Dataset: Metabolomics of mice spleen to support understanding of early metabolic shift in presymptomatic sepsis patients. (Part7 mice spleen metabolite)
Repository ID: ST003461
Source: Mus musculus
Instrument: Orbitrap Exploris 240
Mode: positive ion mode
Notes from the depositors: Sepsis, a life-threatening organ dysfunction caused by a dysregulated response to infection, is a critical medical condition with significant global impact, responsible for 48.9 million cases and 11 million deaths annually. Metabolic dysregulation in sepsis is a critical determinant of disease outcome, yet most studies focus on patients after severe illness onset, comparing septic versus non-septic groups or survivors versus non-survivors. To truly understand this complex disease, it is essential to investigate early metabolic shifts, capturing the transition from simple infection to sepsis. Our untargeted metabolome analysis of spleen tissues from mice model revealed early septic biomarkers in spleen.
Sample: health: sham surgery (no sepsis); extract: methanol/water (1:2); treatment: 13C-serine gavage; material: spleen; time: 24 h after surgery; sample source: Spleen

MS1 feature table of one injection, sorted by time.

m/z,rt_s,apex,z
203.053,76,8.4e5,-
243.183,76,7.2e5,-
244.093,76,5.7e5,-
145.050,76,4.0e5,-
85.028,76,3.1e5,-
163.060,76,2.7e5,-
303.178,77,1.6e6,-
219.027,77,4.7e5,-
305.182,77,3.0e5,-
217.082,78,8.8e5,-
176.103,78,4.7e5,-
233.063,78,2.8e5,-
244.166,78,7.7e5,-
166.053,78,6.1e5,-
189.087,78,4.9e5,-
241.129,78,2.7e5,-
262.103,79,1.3e6,1
186.087,79,1.1e6,-
187.071,79,9.5e5,1
247.153,79,7.1e5,-
318.202,79,6.5e5,-
173.042,79,3.7e5,-
204.098,80,1.6e6,1
187.037,80,2.4e6,-
113.000,80,2.3e6,-
204.087,80,2.1e6,1
184.073,80,1.7e6,1
201.087,80,1.5e6,-
235.092,80,1.3e6,-
159.076,80,1.1e6,-
222.097,80,1.1e6,1
186.076,80,8.3e5,-
244.079,80,7.5e5,1
240.096,80,7.0e5,-
260.053,80,6.5e5,1
256.069,80,5.8e5,-
138.055,80,3.9e5,-
368.166,80,3.6e5,-
126.055,80,3.1e5,-
168.066,80,3.0e5,-
199.069,80,2.8e5,-
370.074,81,1.3e6,1
86.060,81,1.1e6,-
87.044,82,2.4e6,-
117.959,82,1.4e6,-
217.068,82,3.8e5,-
69.034,82,2.9e5,-
290.146,82,2.1e6,1
191.103,83,1.8e6,1
69.045,83,1.4e6,-
102.091,83,9.5e5,-
172.166,83,8.4e5,-
69.137,83,8.3e5,-
173.092,83,6.9e5,-
120.066,83,4.5e5,-
111.148,83,4.4e5,-
202.078,84,2.1e6,1
85.028,84,8.4e5,-
257.124,84,7.9e5,-
163.110,84,6.6e5,-
203.086,84,5.3e5,-
88.076,84,4.5e5,-
245.077,84,1.6e6,-
263.087,84,1.5e6,1
247.042,85,1.1e6,-
147.076,85,9.5e5,-
263.016,85,5.7e5,-
216.632,85,5.4e5,2
289.223,85,4.9e5,-
224.076,85,4.1e5,-
177.087,86,2.5e6,-
289.187,86,5.8e5,-
390.210,86,4.4e5,-
74.060,86,4.1e5,-
237.054,86,2.8e5,-
76.076,86,2.8e5,-
205.082,87,2.2e6,1
221.113,87,1.9e6,-
278.128,87,1.7e6,1
222.097,87,8.7e5,1
230.113,87,5.3e5,1
391.182,87,4.9e5,-
203.103,87,4.2e5,-
231.097,87,4.0e5,-
337.161,88,1.5e6,1
400.116,88,1.4e6,1
215.995,88,1.0e6,-
445.138,88,9.9e5,-
162.076,88,9.3e5,-
244.079,88,5.6e5,-
285.053,88,5.3e5,-
231.134,88,5.3e5,-
183.074,88,4.5e5,-
276.155,88,3.8e5,-
330.074,88,3.6e5,-
144.066,88,3.6e5,-
276.119,88,8.6e5,-
262.103,88,5.8e5,-
514.172,88,5.3e5,-
102.055,88,4.0e5,-
399.108,88,3.9e5,-
137.071,89,8.8e5,1
187.071,89,7.5e5,-
204.087,90,1.1e6,1
186.076,90,5.0e5,-
247.042,90,5.8e5,1
138.055,90,3.6e5,-
176.128,91,4.4e5,-
224.113,92,1.4e6,-
169.058,92,4.2e5,-
206.102,92,3.7e5,-
102.055,93,2.5e6,1
187.071,93,2.2e6,1
263.146,93,1.7e6,-
205.082,93,1.3e6,-
129.102,93,9.4e5,-
252.163,93,9.3e5,2
87.055,93,7.7e5,-
133.074,93,7.2e5,-
262.103,93,7.2e5,-
375.223,93,7.2e5,-
130.086,93,6.9e5,-
248.160,93,6.4e5,-
248.124,93,6.0e5,-
172.108,93,5.5e5,-
130.050,93,5.5e5,-
162.956,93,5.3e5,-
374.276,93,5.3e5,-
235.092,93,5.3e5,-
134.027,93,5.2e5,-
194.048,93,5.2e5,-
221.113,93,5.1e5,-
190.132,93,4.9e5,-
144.102,93,4.8e5,-
278.128,93,4.8e5,-
428.176,93,4.8e5,-
286.105,93,4.3e5,-
201.632,93,4.1e5,-
245.077,93,4.0e5,-
276.192,93,2.3e6,-
161.092,93,2.0e6,1
200.103,93,1.9e6,1
272.172,93,1.2e6,-
173.092,93,7.9e5,-
250.085,93,6.9e5,-
377.203,93,6.1e5,-
275.171,93,5.5e5,-
74.060,93,5.4e5,-
88.039,93,4.3e5,-
333.188,93,4.2e5,-
317.193,93,3.4e5,-
223.075,93,2.9e5,-
210.061,94,2.5e6,1
244.129,94,2.0e6,1
260.197,94,1.2e6,1
156.077,94,5.6e5,-
237.135,94,5.5e5,-
193.064,94,5.9e5,-
215.016,94,4.6e5,1
224.077,95,3.1e5,-
126.022,95,3.0e5,-
290.171,96,3.4e5,-
186.106,96,2.1e6,1
232.092,96,9.7e5,1
222.112,96,9.2e5,1
283.169,96,8.6e5,2
252.078,96,2.9e5,-
223.075,96,2.9e5,-
521.106,96,2.9e5,-
74.096,96,2.8e5,-
259.092,97,2.7e6,1
84.044,98,1.4e6,1
101.071,98,2.8e5,-
217.118,99,1.8e6,1
217.068,100,5.2e5,-
163.060,100,4.0e5,-
317.230,100,2.8e5,1
275.171,101,1.3e6,1
260.172,101,1.2e6,1
118.086,101,1.1e6,-
188.115,101,6.4e5,2
375.224,101,4.8e5,1
69.045,102,3.9e5,-
74.096,103,1.9e6,1
89.964,103,6.2e5,-
148.060,103,3.8e5,-
106.050,103,3.3e5,-
117.959,104,1.7e6,1
69.045,104,4.6e5,-
127.073,104,4.4e5,-
73.969,104,3.6e5,-
187.629,104,3.4e5,2
302.067,105,9.6e5,-
204.147,105,9.0e5,-
201.645,105,3.6e5,2
158.129,105,3.1e5,-
303.076,105,2.8e5,-
215.103,106,3.4e5,-
90.055,107,1.6e6,-
117.959,107,1.3e6,-
133.061,107,4.5e5,-
179.128,107,3.5e5,-
169.058,107,3.3e5,-
72.080,108,2.2e6,-
173.092,108,8.9e5,-
250.809,108,4.3e5,3
399.145,108,6.5e5,-
402.669,108,3.8e5,-
235.119,109,8.8e5,-
353.054,109,3.6e5,-
290.182,110,1.5e6,1
347.199,110,1.3e6,2
218.011,110,1.2e6,1
289.085,110,1.2e6,-
406.163,110,1.1e6,1
405.155,110,8.6e5,-
693.233,110,6.1e5,-
694.239,110,4.9e5,-
577.162,110,4.1e5,-
522.234,110,3.9e5,-
335.090,110,2.8e5,-
204.098,110,1.7e6,1
187.071,110,1.2e6,1
170.045,110,4.5e5,-
226.080,110,3.4e5,-
348.085,110,3.2e5,-
431.236,110,3.0e5,-
351.735,110,2.9e5,-
317.193,111,1.3e6,1
540.835,111,7.8e5,2
159.076,111,7.8e5,1
199.069,111,6.1e5,-
461.283,111,4.4e5,-
360.893,111,3.5e5,-
145.061,111,3.2e5,-
80.049,112,1.9e6,1
231.145,112,1.2e6,2
287.117,112,1.1e6,1
234.108,112,3.4e5,-
265.112,112,2.6e6,1
289.187,112,1.2e6,1
222.112,112,1.1e6,1
122.071,112,4.7e5,-
374.215,112,3.9e5,-
245.113,113,1.7e6,1
255.145,113,1.3e6,1
189.087,113,1.1e6,-
120.066,113,4.2e5,-
256.275,113,3.6e5,-
214.640,114,1.7e6,2
180.069,114,9.2e5,1
417.198,114,8.3e5,1
285.119,114,5.9e5,1
369.225,114,3.9e5,-
262.122,114,3.8e5,-
185.128,114,3.5e5,-
227.100,114,2.8e5,-
428.273,114,2.8e5,1
74.060,114,1.0e6,-
569.346,114,4.4e5,2
369.250,114,3.7e5,1
305.043,114,3.2e5,-
366.260,114,3.0e5,-
284.135,115,1.1e6,1
84.044,116,1.3e6,1
216.140,116,5.2e5,2
333.213,116,5.1e5,-
502.335,116,2.8e5,-
173.092,117,2.7e6,1
251.671,117,9.4e5,2
331.209,117,4.3e5,-
276.166,118,1.4e6,1
203.103,118,9.7e5,1
217.082,118,6.3e5,1
260.172,119,1.1e6,-
205.082,119,6.0e5,-
223.148,119,4.6e5,2
217.068,119,2.1e6,1
212.113,119,9.7e5,1
145.050,119,8.3e5,1
163.060,119,4.6e5,-
85.028,119,4.5e5,-
202.634,119,4.5e5,2
195.086,119,3.2e5,-
180.087,119,3.0e5,-
235.092,120,6.5e5,-
205.101,120,3.9e5,1
360.224,120,3.6e5,1
130.086,120,2.9e5,-
256.090,121,9.6e5,1
145.061,121,6.4e5,-
317.218,121,4.1e5,1
69.045,121,3.4e5,-
317.193,122,5.0e5,1
388.231,122,4.0e5,1
117.959,123,1.4e6,-
318.177,124,4.7e5,1
320.201,124,3.8e5,2
84.044,124,2.1e6,1
102.055,124,1.2e6,1
251.070,124,5.9e5,1
262.176,124,4.6e5,1
262.103,124,4.1e5,1
303.178,124,3.5e5,-
391.182,125,4.3e5,1
190.964,126,5.8e5,1
347.229,126,3.7e5,1
264.101,128,1.2e6,1
361.220,128,3.1e5,1
146.118,128,2.8e5,1
101.060,129,2.1e6,1
147.076,129,5.9e5,1
69.045,129,3.5e5,1
268.127,129,2.9e5,-
230.113,130,1.8e6,-
117.959,130,1.4e6,-
212.103,130,4.5e5,1
213.087,130,3.4e5,-
195.076,130,2.8e5,1
126.091,130,4.8e5,1
348.151,130,3.6e5,1
201.123,132,9.4e5,1
72.081,133,6.7e5,1
120.065,133,3.6e5,-
246.156,134,1.8e6,1
271.140,134,3.1e5,1
112.051,135,1.8e6,1
457.169,135,4.8e5,1
251.658,135,2.8e5,2
118.086,135,9.1e5,-
308.064,135,5.8e5,1
69.045,135,3.5e5,-
89.964,136,5.9e5,1
158.118,137,2.7e5,-
204.087,138,5.5e5,1
102.055,139,5.7e5,1
353.029,140,1.2e6,1
249.983,140,7.6e5,1
461.226,140,7.0e5,1
352.021,140,5.0e5,-
555.999,140,4.0e5,1
501.072,140,3.2e5,-
278.153,141,1.4e6,1
319.198,142,5.1e5,1
333.188,142,3.3e5,1
375.224,142,2.7e5,1
231.116,143,7.8e5,2
118.086,144,9.0e5,-
237.090,144,5.5e5,1
274.187,145,2.5e6,1
89.964,145,6.5e5,1
303.177,146,1.3e6,1
85.028,146,7.6e5,1
69.045,146,3.8e5,-
231.097,147,5.0e5,-
145.049,148,2.0e6,1
85.028,148,1.7e6,1
205.121,148,7.1e5,-
90.055,148,3.7e5,-
308.091,149,1.4e6,1
183.074,149,3.7e5,-
241.129,150,4.2e5,1
244.129,151,6.5e5,1
226.118,151,6.0e5,1
287.117,151,5.0e5,1
227.102,152,7.9e5,1
118.086,153,9.2e5,-
276.166,153,6.5e5,1
89.964,153,5.4e5,-
69.045,154,3.9e5,-
120.065,155,2.0e6,1
173.092,155,1.4e6,1
213.084,155,4.6e5,-
84.044,158,8.7e5,1
240.095,158,3.8e5,1
370.172,159,3.5e5,1
275.135,162,9.2e5,1
187.108,162,6.6e5,1
304.162,163,3.1e5,1
242.186,163,2.9e5,1
239.642,163,2.9e5,2
229.155,164,4.0e5,1
235.092,167,4.5e5,1
302.213,167,3.2e5,2
248.124,172,2.4e6,1
231.097,173,5.4e5,1
230.113,173,5.4e5,-
324.167,175,5.9e5,1
316.677,176,3.8e5,2
310.176,176,1.0e6,1
89.964,176,7.2e5,-
215.648,177,6.1e5,2
265.085,178,3.2e5,1
117.959,179,1.6e6,-
69.045,179,4.0e5,-
216.637,179,2.7e5,2
262.140,180,6.2e5,1
166.086,180,3.6e5,-
319.140,182,9.5e5,1
276.119,185,3.4e5,1
